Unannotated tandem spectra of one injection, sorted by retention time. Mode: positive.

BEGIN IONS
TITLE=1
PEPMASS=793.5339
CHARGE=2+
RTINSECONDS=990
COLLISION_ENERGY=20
184.0702 100
146.9797 18
725.5501 18
780.5457 18
542.4825 15
783.5513 13
795.5585 13
793.5331 11
806.5662 11
727.5493 10
795.5933 10
791.6086 9
805.5426 8
782.5507 8
57.0700 8
795.6171 8
589.5159 8
603.5309 8
835.6436 8
69.0692 7
185.0784 7
796.5083 7
END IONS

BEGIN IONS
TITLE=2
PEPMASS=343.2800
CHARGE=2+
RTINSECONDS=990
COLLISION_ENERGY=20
184.0695 100
264.2632 84
57.0693 31
124.9977 15
345.1965 15
58.0846 15
85.9967 15
126.0022 14
185.0755 14
256.2581 13
46.0356 13
41.0384 12
83.0855 12
265.2732 12
71.0857 10
55.0543 10
194.1506 9
42.3063 8
265.9649 5
END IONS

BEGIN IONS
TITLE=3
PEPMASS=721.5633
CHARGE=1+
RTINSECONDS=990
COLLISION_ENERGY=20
184.0705 100
721.5615 61
542.4805 49
353.2270 42
354.2263 42
502.4936 21
719.5428 21
335.2139 20
369.3457 19
354.3471 18
175.1442 18
47.0382 17
446.8887 17
546.3416 17
565.5181 15
228.9701 14
361.2650 13
605.8889 12
719.5844 12
606.5475 11
631.4307 11
282.2768 11
END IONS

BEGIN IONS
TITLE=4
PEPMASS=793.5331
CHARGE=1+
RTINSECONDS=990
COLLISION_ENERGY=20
184.0710 100
146.9797 93
791.5635 50
725.5487 43
726.5497 37
606.5430 34
780.5431 33
782.5605 31
589.5076 30
542.4858 29
793.5259 26
783.5566 23
185.0701 23
666.4762 20
226.9456 18
779.5832 18
543.4855 17
781.5448 17
122.1022 17
369.3466 16
598.5380 16
578.5124 15
END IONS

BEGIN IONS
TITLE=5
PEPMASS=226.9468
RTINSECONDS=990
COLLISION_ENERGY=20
90.9755 100
51.0220 74
142.7339 70
81.0715 50
148.9649 32
59.8554 18
60.5187 18
74.5962 18
81.5352 18
83.5112 18
89.8341 18
94.0613 18
115.7267 18
125.3907 18
150.9879 18
167.1950 18
192.7119 18
END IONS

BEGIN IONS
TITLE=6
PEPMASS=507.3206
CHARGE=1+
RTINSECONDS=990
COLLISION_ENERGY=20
507.3228 100
64.9764 37
120.9787 32
204.0723 31
222.0383 24
440.1791 22
467.0262 22
71.0858 21
141.0486 19
327.1869 18
328.1317 6
108.1189 6
149.9814 6
162.8100 6
241.0059 6
279.1530 6
422.0678 6
440.2581 6
450.0805 6
475.3196 6
488.2008 6
END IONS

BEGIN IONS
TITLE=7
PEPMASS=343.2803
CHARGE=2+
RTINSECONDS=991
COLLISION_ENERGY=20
184.0699 100
264.2661 44
124.9980 35
67.0531 26
43.0536 21
60.0796 20
53.0386 18
265.2724 15
71.0844 12
45.0330 10
57.0797 9
185.0759 9
236.2369 8
177.1596 8
256.2582 7
85.0827 7
END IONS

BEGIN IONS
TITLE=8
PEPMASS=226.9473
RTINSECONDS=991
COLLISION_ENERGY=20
59.9113 100
120.1198 100
129.1014 100
181.1606 100
END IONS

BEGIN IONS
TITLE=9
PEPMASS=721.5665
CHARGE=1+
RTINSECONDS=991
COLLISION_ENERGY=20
353.2251 100
184.0695 73
721.5622 52
265.9522 31
126.9990 25
719.5313 25
133.0980 21
719.5621 21
184.0858 20
542.4843 20
445.1463 19
666.4742 17
666.5431 16
719.5925 15
166.0572 14
191.1206 14
364.2583 14
648.4312 14
701.5171 14
362.9201 11
565.9738 11
226.9477 11
END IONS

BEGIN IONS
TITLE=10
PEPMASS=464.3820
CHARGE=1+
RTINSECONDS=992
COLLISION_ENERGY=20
464.3815 100
184.0695 8
387.0896 5
377.1745 5
44.0491 5
350.2934 4
427.2864 3
435.3028 3
406.2253 3
243.1180 2
392.2025 2
251.0529 2
119.8615 1
253.8959 1
323.2473 1
365.4480 1
393.0084 1
444.4696 1
448.8276 1
END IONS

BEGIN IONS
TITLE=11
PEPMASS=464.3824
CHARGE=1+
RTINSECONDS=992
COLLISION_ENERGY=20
464.3820 100
61.0382 6
270.3067 5
387.0798 4
55.0531 3
461.9276 3
163.0106 3
366.0940 2
69.0322 2
136.0789 2
405.0832 2
386.9008 1
43.9837 1
59.0700 1
91.0119 1
141.9798 1
215.1920 1
264.9120 1
280.0413 1
293.9068 1
388.2433 1
399.1078 1
END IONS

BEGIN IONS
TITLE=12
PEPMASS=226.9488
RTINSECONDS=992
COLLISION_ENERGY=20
173.1178 100
55.0530 86
68.0474 84
69.0692 58
45.0334 48
51.8892 16
53.3922 14
56.4046 14
60.7831 14
66.9820 14
86.4582 14
100.9054 14
104.4891 14
107.4271 14
111.3690 14
118.8690 14
152.9720 14
161.6769 14
185.1253 14
200.1839 14
END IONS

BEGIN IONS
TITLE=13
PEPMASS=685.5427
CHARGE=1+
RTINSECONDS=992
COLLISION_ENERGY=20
685.5453 100
317.2039 67
116.0515 44
319.2205 38
184.0684 31
541.3536 27
226.9477 26
313.2883 25
109.0998 23
301.2079 22
161.1298 21
646.2773 21
368.3405 17
649.4562 17
317.2226 12
318.8696 10
61.9478 6
76.9935 6
77.0818 6
114.0706 6
120.0784 6
125.0337 6
END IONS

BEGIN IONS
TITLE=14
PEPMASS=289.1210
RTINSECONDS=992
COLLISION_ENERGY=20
289.1201 100
86.9587 7
171.0993 7
174.9196 7
183.8487 7
232.2540 7
251.2333 7
END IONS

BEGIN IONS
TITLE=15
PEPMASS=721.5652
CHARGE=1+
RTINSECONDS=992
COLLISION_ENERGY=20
721.5611 100
353.2252 60
184.0697 50
542.4843 40
719.5617 32
719.5233 31
352.2115 26
506.9823 24
43.0576 20
146.9786 18
305.0091 18
354.2253 17
336.2214 14
459.8840 13
223.1304 12
467.3649 11
351.2505 10
420.0399 10
607.6159 10
621.4624 9
630.4335 9
75.0666 3
END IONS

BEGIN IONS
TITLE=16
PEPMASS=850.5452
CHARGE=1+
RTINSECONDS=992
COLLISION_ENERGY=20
667.5163 100
848.5587 98
665.5023 68
184.0725 67
146.9778 54
848.6379 50
789.4957 50
782.5545 41
578.5119 41
809.6304 38
185.0758 36
148.9840 30
668.5947 30
668.4884 26
670.5145 25
833.5768 25
597.4673 25
702.4178 25
369.3465 22
666.4788 22
666.4974 22
341.2957 22
END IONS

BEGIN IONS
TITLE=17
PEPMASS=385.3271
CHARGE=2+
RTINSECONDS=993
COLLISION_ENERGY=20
184.0705 100
57.0692 52
264.2629 42
41.0432 39
265.2724 27
124.9971 26
128.1389 26
69.0691 23
42.0416 22
45.0323 21
262.2483 20
45.2467 17
503.1139 6
53.9645 6
59.0289 6
71.6689 6
95.2311 6
98.9322 6
100.2214 6
106.4908 6
114.8458 6
118.6070 6
END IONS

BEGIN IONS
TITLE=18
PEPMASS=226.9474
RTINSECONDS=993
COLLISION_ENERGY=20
53.0370 100
61.0381 80
45.0332 56
44.0588 20
44.3283 20
48.3306 20
73.4279 20
82.3319 20
84.4445 20
105.6813 20
151.3705 20
158.5565 20
158.6495 20
185.5062 20
219.1295 20
END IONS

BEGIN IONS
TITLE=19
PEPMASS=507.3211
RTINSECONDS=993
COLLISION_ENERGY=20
507.3199 100
83.0206 53
82.9895 49
57.0690 46
169.9990 36
338.0917 29
467.0297 28
371.0633 26
422.1296 25
439.1449 25
245.2085 22
245.1342 19
293.9990 16
333.1744 10
409.2634 7
133.8263 7
163.0387 7
180.8392 7
201.1100 7
228.1429 7
230.1986 7
242.8981 7
END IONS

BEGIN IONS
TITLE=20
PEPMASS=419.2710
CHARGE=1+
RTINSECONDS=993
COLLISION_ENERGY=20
419.2722 100
184.0692 8
71.0928 7
105.0653 7
206.0388 7
155.0067 6
338.1317 6
166.0589 5
331.8801 5
148.9229 5
383.3373 5
307.9990 4
185.0094 4
165.8245 2
168.9985 2
217.8494 1
207.1686 1
235.1806 1
287.7288 1
301.7892 1
END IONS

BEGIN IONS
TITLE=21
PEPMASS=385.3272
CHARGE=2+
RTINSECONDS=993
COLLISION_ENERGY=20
184.0686 100
57.0690 53
262.2505 27
265.2679 24
264.2653 21
43.0528 18
69.0689 17
205.1957 16
302.7899 15
387.2904 14
125.0001 14
184.0876 14
218.9943 10
END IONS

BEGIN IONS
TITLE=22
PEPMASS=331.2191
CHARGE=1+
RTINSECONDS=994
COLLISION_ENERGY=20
331.2209 100
148.1584 7
56.0392 7
88.0585 7
143.0004 7
185.0270 7
251.8365 7
277.1032 7
END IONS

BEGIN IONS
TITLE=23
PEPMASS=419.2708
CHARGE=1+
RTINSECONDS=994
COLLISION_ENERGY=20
419.2686 100
183.0462 12
98.9836 11
55.0539 11
156.9771 9
374.2954 9
265.2520 9
334.1688 6
193.0034 3
59.9722 2
74.9877 2
75.0748 2
177.0045 2
231.2634 2
396.4058 2
END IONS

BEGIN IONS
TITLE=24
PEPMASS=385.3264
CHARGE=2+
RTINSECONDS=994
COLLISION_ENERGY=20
184.0693 100
264.2628 45
109.1001 35
97.0651 30
197.1273 26
45.0333 25
81.0545 23
432.3008 21
325.3221 16
360.1196 16
87.0436 13
60.0423 8
40.3351 5
48.2520 5
51.0155 5
67.8880 5
67.9735 5
71.5731 5
89.6823 5
95.5504 5
111.5815 5
132.9007 5
END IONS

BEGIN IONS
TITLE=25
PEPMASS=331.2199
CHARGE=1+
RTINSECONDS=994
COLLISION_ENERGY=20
331.2220 100
91.0584 69
285.8105 38
88.1028 11
105.9077 11
132.0215 11
196.2407 11
239.9870 11
326.3604 11
END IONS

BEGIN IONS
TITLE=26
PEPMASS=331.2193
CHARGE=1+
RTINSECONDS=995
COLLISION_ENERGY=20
331.2186 100
203.1396 20
198.9560 6
156.0157 5
269.2065 5
END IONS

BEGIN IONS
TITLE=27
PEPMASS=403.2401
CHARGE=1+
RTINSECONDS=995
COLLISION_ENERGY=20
403.2415 100
184.0709 73
189.1613 23
185.0759 21
169.0290 20
58.0642 18
283.2591 16
158.0086 12
163.1474 12
260.0836 10
290.2578 7
41.0631 4
62.0840 4
82.0725 4
122.0013 4
324.8827 4
338.0450 4
END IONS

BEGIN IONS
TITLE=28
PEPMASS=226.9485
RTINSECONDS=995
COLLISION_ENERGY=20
93.0700 100
64.6019 28
77.9674 28
88.4660 28
90.7991 28
99.3296 28
107.7140 28
109.5059 28
130.3653 28
131.7111 28
169.7062 28
175.6021 28
END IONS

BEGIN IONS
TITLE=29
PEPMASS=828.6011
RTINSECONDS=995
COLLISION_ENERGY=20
184.0713 100
146.9781 22
826.5822 18
810.5815 18
826.5515 14
148.9211 12
263.2361 12
666.4655 12
811.5958 10
823.6516 9
123.1149 9
265.2470 9
226.9382 9
133.0983 8
812.5828 8
812.2214 8
668.5181 8
826.6321 7
314.2732 7
185.0755 7
549.3682 7
125.6303 7
END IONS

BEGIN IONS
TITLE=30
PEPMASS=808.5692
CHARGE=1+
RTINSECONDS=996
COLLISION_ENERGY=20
184.0715 100
808.5721 62
146.9794 54
806.5524 23
625.5081 15
626.5748 11
603.5255 11
624.4940 6
626.5146 6
604.5214 6
124.9976 5
749.5003 5
747.4807 5
627.5249 5
623.4926 5
END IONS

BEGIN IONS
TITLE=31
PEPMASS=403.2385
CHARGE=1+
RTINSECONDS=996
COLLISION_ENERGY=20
403.2389 100
124.9961 58
70.0667 31
184.0723 31
306.0808 27
162.0630 24
324.1552 23
283.2590 19
228.9050 17
362.9098 17
109.8746 6
257.7220 6
293.9014 6
312.8263 6
316.9709 6
329.7737 6
348.2935 6
365.8748 6
END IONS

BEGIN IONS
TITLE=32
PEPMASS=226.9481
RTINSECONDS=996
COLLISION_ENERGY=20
106.0611 100
57.0678 95
41.0375 33
42.0520 21
48.1472 21
48.5757 21
50.1926 21
70.8648 21
83.4451 21
84.9885 21
100.5489 21
117.2330 21
123.3522 21
129.0443 21
138.4068 21
148.9093 21
151.5408 21
178.8831 21
212.6519 21
225.1851 21
END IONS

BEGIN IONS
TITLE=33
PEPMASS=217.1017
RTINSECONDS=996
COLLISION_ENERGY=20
156.0628 100
217.1012 57
79.0006 21
83.0966 21
123.1288 21
138.1444 21
END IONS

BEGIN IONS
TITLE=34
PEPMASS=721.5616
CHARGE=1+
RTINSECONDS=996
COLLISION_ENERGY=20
353.2245 100
184.0717 78
721.5634 76
542.4830 27
280.2609 22
241.1940 22
56.0205 21
144.0641 21
375.9327 21
392.8155 18
136.1195 17
248.2423 17
265.2671 16
179.1231 15
587.1678 15
307.9698 15
719.5179 14
288.2404 13
583.4991 13
701.6478 12
124.9915 11
146.9794 11
END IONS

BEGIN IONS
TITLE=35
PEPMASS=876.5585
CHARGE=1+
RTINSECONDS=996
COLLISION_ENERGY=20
876.5598 100
623.4835 89
808.5685 51
835.6595 50
146.9806 48
457.2747 46
547.4661 41
184.0706 41
71.0711 39
676.4935 39
723.4540 39
749.4901 39
334.2002 37
625.5075 37
874.6116 35
807.6220 34
285.9644 33
603.5120 33
805.5428 33
809.5759 33
623.4390 31
671.5933 30
END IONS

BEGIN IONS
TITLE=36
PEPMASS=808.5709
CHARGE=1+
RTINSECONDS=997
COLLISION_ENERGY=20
184.0700 100
808.5700 50
146.9798 30
806.5541 19
625.5074 6
603.5264 6
626.5139 5
627.5779 5
601.5177 4
END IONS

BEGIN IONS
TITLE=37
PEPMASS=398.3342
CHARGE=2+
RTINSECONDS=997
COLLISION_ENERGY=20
184.0703 100
45.0325 63
124.9974 33
264.2618 30
43.0531 28
57.0669 26
71.0856 18
303.1610 18
189.1592 17
67.0409 17
137.0859 17
250.2451 17
333.1274 15
185.0741 15
86.0944 14
98.9822 13
248.2327 13
558.5461 11
265.2677 8
166.0571 8
83.0849 6
367.4068 6
END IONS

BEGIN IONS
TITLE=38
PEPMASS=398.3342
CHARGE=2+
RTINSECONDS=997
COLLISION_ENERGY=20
184.0701 100
262.2507 32
264.2611 30
61.0389 29
41.0382 28
69.0705 20
265.2675 19
60.0778 18
45.0338 17
400.3803 17
55.0530 14
89.0542 13
57.0710 13
55.0680 12
245.0826 11
124.9984 11
263.2513 10
56.0501 10
85.0999 9
400.3142 7
END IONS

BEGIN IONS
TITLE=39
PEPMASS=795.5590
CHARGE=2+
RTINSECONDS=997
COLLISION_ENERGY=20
184.0706 100
146.9814 21
185.0758 12
809.5723 12
783.5563 12
725.5437 11
808.5662 11
652.5908 10
542.4843 10
727.5559 8
782.5557 8
71.0716 7
780.5457 7
543.4853 7
666.4780 7
621.4860 6
265.2467 6
597.4683 6
612.5675 6
788.5824 6
798.5176 6
787.6533 5
END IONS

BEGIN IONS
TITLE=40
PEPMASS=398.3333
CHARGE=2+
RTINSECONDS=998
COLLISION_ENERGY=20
184.0706 100
264.2628 92
57.0698 66
45.0326 64
98.9831 39
60.0779 37
43.0536 34
42.0338 24
71.0832 24
61.0382 24
228.1269 23
53.0380 22
56.0554 21
262.2484 19
266.2718 18
144.9728 18
46.0869 17
391.2687 17
161.5126 16
44.0481 16
79.3052 15
70.0629 14
END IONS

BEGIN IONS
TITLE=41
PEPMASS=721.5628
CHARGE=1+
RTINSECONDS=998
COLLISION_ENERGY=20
184.0703 100
721.5655 100
353.2224 66
542.4810 30
719.5605 29
666.4698 27
430.8416 25
365.0238 20
147.1122 17
351.2441 17
570.5120 17
252.8747 13
441.2936 13
601.2137 13
393.9222 12
619.6658 12
146.9805 12
370.3408 12
719.5876 12
365.2495 10
524.4739 10
583.4991 10
END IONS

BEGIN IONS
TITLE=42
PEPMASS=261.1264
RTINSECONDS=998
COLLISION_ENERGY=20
261.1265 100
57.9342 16
48.9774 5
68.9672 5
187.8038 5
228.8985 5
END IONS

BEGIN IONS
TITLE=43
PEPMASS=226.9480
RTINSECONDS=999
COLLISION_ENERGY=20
40.6572 100
42.2744 100
50.6916 100
51.2290 100
90.3354 100
91.4382 100
118.1982 100
122.6044 100
144.1266 100
189.0832 100
221.2027 100
END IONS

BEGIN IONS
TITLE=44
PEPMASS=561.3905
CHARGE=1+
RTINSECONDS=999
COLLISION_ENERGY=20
561.3905 100
357.0263 24
270.9731 20
123.1128 19
453.0066 15
195.1003 13
281.2905 7
57.9639 4
91.9831 4
209.8740 4
242.8002 4
282.0649 4
282.1282 4
318.9944 4
344.8934 4
367.0121 4
481.8870 4
486.0916 4
519.2680 4
531.0747 4
END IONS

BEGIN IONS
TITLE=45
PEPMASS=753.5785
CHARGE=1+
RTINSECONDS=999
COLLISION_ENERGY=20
184.0708 100
753.5768 65
109.0990 18
146.9808 18
361.9954 17
726.5514 16
571.5255 14
369.3480 12
542.4822 11
725.5409 11
550.4781 11
570.5187 11
571.4990 10
124.9985 10
751.5082 9
751.5691 9
694.5080 9
543.4935 9
166.1541 8
341.2974 8
613.3331 8
208.0040 8
END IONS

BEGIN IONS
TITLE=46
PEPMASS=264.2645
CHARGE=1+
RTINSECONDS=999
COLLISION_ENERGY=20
245.2202 100
55.0532 80
44.9647 18
64.0737 18
155.8626 18
156.1021 18
234.7952 18
245.1767 18
257.8532 18
END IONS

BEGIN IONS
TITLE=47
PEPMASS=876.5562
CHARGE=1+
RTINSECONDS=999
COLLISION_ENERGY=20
808.5736 100
748.4899 98
146.9801 94
874.5472 87
808.6276 73
723.5383 72
667.4801 70
806.5576 70
623.4915 57
809.5804 57
876.5573 57
491.2471 55
625.5093 55
626.5149 55
810.6472 54
806.5967 52
808.5435 52
162.9547 51
665.4958 49
725.5408 48
437.1801 46
542.4828 43
END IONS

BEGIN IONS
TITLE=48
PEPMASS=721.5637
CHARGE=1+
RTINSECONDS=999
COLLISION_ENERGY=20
721.5568 100
353.2249 65
542.4821 32
719.5265 30
704.3846 30
225.0344 25
60.0803 19
146.9795 19
351.2102 19
339.1935 18
258.0910 18
315.1874 17
430.9056 17
608.7011 15
500.4759 14
109.0998 14
362.2691 12
219.2089 12
361.2657 12
663.4675 10
666.4832 9
465.2212 8
END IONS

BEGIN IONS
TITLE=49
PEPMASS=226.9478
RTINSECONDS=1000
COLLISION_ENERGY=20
45.0337 100
57.0709 86
49.5732 10
54.6060 10
59.6913 10
64.3735 10
75.2492 10
78.7800 10
79.7989 10
80.0799 10
81.1524 10
84.8465 10
113.8055 10
167.4837 10
212.0564 10
END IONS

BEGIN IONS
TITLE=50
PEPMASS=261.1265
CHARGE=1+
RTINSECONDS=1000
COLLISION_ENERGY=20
261.1242 100
162.9324 41
205.9353 41
229.0626 41
251.8964 41
END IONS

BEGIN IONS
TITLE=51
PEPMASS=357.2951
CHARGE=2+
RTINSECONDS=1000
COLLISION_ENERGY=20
184.0703 100
41.0379 95
57.0693 77
61.0382 57
359.1269 44
264.2605 43
244.1688 42
55.0532 35
124.9970 35
71.0711 31
237.2382 28
359.2468 28
265.2623 21
262.2562 18
284.2965 17
54.1887 7
66.8174 7
73.0594 7
74.8992 7
91.1649 7
101.6013 7
108.5262 7
END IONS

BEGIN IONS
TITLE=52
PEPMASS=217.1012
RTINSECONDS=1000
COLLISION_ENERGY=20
217.1026 100
73.0728 28
114.9840 28
161.1876 28
187.9804 28
188.8909 28
209.1005 28
END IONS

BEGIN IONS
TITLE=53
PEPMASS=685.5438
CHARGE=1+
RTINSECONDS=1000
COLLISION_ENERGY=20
685.5458 100
317.2040 52
666.4982 12
301.2135 10
483.3225 9
148.9250 7
316.7643 7
647.6171 7
259.2428 7
456.8365 5
516.3317 5
683.5326 5
48.9334 3
60.9646 3
90.9459 3
102.0247 3
136.0263 3
185.7910 3
204.8540 3
245.7923 3
248.0992 3
281.0469 3
END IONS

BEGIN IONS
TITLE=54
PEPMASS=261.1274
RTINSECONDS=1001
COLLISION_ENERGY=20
261.1264 100
50.0246 7
82.0925 7
177.2053 7
236.8177 7
END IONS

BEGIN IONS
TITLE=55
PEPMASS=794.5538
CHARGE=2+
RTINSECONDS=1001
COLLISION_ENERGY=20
184.0706 100
542.4854 20
782.5500 20
725.5555 18
146.9790 16
806.5551 14
796.6110 10
781.5435 9
808.5693 9
694.5060 9
104.1052 7
543.4882 7
780.5343 7
185.0720 7
792.5778 7
577.5091 6
666.4764 6
798.0391 6
796.5314 6
262.2196 6
796.5040 6
786.5880 6
END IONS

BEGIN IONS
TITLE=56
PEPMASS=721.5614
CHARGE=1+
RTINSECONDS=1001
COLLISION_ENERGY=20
721.5629 100
184.0705 61
542.4804 53
354.2304 34
353.2279 26
719.5258 23
351.2138 18
334.2010 14
146.9807 13
336.3224 13
521.3725 12
202.9864 11
266.2771 11
388.8444 10
252.8696 10
719.5634 10
147.1156 10
361.2746 9
430.9094 8
631.4359 7
552.5043 7
719.6094 7
END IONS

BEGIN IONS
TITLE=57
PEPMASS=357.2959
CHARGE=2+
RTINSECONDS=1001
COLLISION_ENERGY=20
264.2635 100
184.0727 92
60.0796 72
55.0542 56
238.2420 46
72.0445 42
211.9576 41
58.0634 35
340.2731 35
265.2650 30
126.0037 27
71.0845 25
98.9735 20
44.8405 7
69.3671 7
81.5267 7
91.3300 7
100.7034 7
123.9114 7
130.2720 7
222.4950 7
251.7916 7
END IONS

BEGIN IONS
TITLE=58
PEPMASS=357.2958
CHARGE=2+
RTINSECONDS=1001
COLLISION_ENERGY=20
124.9974 100
264.2653 44
265.2689 40
184.0733 37
43.0412 36
43.0557 35
58.0636 32
57.0690 28
359.1356 21
262.2558 20
229.9697 18
298.2257 17
269.1708 16
236.2351 8
50.2216 6
53.0264 6
54.0292 6
76.7151 6
78.8945 6
81.8932 6
91.5479 6
129.5411 6
END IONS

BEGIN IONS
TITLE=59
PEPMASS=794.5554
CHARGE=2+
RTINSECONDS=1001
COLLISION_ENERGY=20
184.0705 100
146.9798 44
542.4858 22
725.5489 19
782.5543 18
808.5668 16
792.5667 13
794.5474 12
780.5337 11
625.5067 11
753.5667 11
796.5806 10
760.5795 8
98.9819 8
806.5560 8
727.5501 8
805.5371 8
809.6400 8
482.3501 8
603.5250 7
733.5021 7
726.5483 7
END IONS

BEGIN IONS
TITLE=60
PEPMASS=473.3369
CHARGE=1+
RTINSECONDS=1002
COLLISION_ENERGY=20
473.3369 100
121.0607 28
291.2592 26
59.0480 22
311.2141 21
135.0002 19
375.1952 18
300.0579 15
407.1287 14
339.0544 12
123.0656 12
115.0076 4
177.0715 4
220.9036 4
288.0088 4
329.8022 4
356.3413 4
356.4363 4
380.0798 4
394.2402 4
414.3538 4
437.7422 4
END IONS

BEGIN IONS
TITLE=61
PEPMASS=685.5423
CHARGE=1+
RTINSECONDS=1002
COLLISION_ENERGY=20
317.2035 100
685.5415 96
259.2403 36
319.2208 29
301.2134 27
572.3259 23
319.2092 22
518.0647 20
619.4229 19
557.0200 15
204.1777 13
587.4974 10
184.0643 9
190.9704 5
196.0118 5
198.9760 5
260.8399 5
336.8641 5
371.6697 5
406.4067 5
537.1553 5
601.3288 5
END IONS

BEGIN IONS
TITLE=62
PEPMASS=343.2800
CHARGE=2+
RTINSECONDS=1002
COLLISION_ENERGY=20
184.0715 100
265.2683 57
264.2646 56
45.0336 51
60.0797 34
43.0541 29
57.0711 27
166.0592 19
73.0270 17
123.1163 16
236.2321 15
345.2349 14
86.0960 13
191.1806 13
46.9870 11
81.0687 11
264.2877 11
56.0501 10
256.2602 10
139.1101 9
166.0443 8
223.2110 6
END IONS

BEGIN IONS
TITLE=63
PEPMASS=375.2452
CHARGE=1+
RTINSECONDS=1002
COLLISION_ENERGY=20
375.2448 100
296.1230 5
98.0325 4
90.9760 4
78.9475 1
215.9374 1
277.9201 1
362.3478 1
END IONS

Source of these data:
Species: Homo sapiens
MS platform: Bruker TIMS tof MS
Extract: FASP filtrate
Material: urine
Sample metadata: factor: Metabolite peak Area; chromatography: Reversed phase; Bruker Intensity Solo 1.8 C18-2 (2.1 × 100 mm 1.8 μm 90 Å); sample source: Urine
Project: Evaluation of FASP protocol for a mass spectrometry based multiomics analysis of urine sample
